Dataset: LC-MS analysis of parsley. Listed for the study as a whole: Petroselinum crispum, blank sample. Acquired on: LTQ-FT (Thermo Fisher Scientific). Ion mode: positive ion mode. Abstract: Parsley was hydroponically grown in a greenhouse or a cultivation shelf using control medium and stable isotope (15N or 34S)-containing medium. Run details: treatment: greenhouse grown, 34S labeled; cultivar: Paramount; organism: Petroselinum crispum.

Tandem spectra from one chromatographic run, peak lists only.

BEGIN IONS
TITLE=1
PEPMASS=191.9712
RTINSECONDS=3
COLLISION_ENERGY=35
149.8264 6
174.0058 100
END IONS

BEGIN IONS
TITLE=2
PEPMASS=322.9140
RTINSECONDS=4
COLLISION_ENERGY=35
120.0995 3
182.0692 3
190.1954 3
252.1303 2
259.2458 5
263.8972 5
264.8145 3
291.2642 12
292.3389 5
294.7812 7
304.9786 100
308.1675 3
END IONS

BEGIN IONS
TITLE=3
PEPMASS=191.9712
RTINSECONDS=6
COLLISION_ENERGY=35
149.0377 2
149.9340 6
173.9942 100
176.0319 5
END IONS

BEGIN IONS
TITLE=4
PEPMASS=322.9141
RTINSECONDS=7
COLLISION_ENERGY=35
244.1117 2
264.0007 3
286.8177 2
294.1271 2
304.8988 100
306.0579 4
308.2832 6
314.2911 8
END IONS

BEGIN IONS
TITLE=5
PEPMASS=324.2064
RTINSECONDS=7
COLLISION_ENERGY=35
212.1222 5
268.0927 100
END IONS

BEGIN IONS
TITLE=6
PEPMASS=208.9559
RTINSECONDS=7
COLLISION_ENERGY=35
190.9679 100
192.9971 3
END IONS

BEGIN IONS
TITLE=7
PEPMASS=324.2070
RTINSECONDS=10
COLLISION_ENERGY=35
212.1613 4
268.0887 100
305.9392 5
END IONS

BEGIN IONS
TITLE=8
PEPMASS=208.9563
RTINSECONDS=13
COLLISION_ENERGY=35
190.9379 100
193.0510 4
END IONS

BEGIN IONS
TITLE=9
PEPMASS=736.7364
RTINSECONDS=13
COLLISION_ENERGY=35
634.8517 37
657.4033 59
679.7819 21
700.0225 100
715.3111 87
720.4744 45
721.4182 71
END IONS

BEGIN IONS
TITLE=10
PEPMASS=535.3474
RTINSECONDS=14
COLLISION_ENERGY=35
267.2797 52
278.1698 14
281.1470 18
391.8658 7
429.0313 19
461.9492 9
475.8218 15
476.7989 100
489.7243 8
490.6980 10
492.2984 10
499.1788 10
518.6898 18
519.4593 65
END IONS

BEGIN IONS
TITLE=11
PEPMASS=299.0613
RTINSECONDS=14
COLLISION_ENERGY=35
170.7960 5
183.0211 14
239.0761 21
278.8374 6
281.0016 100
282.9941 23
290.1323 29
END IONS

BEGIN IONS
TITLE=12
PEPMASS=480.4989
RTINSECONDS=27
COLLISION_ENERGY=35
310.2776 61
369.2685 28
375.8633 100
377.2936 81
389.9977 59
393.4756 21
421.3633 66
436.1789 44
437.1502 31
439.1564 33
454.0874 54
462.4157 30
464.9920 31
465.9186 26
END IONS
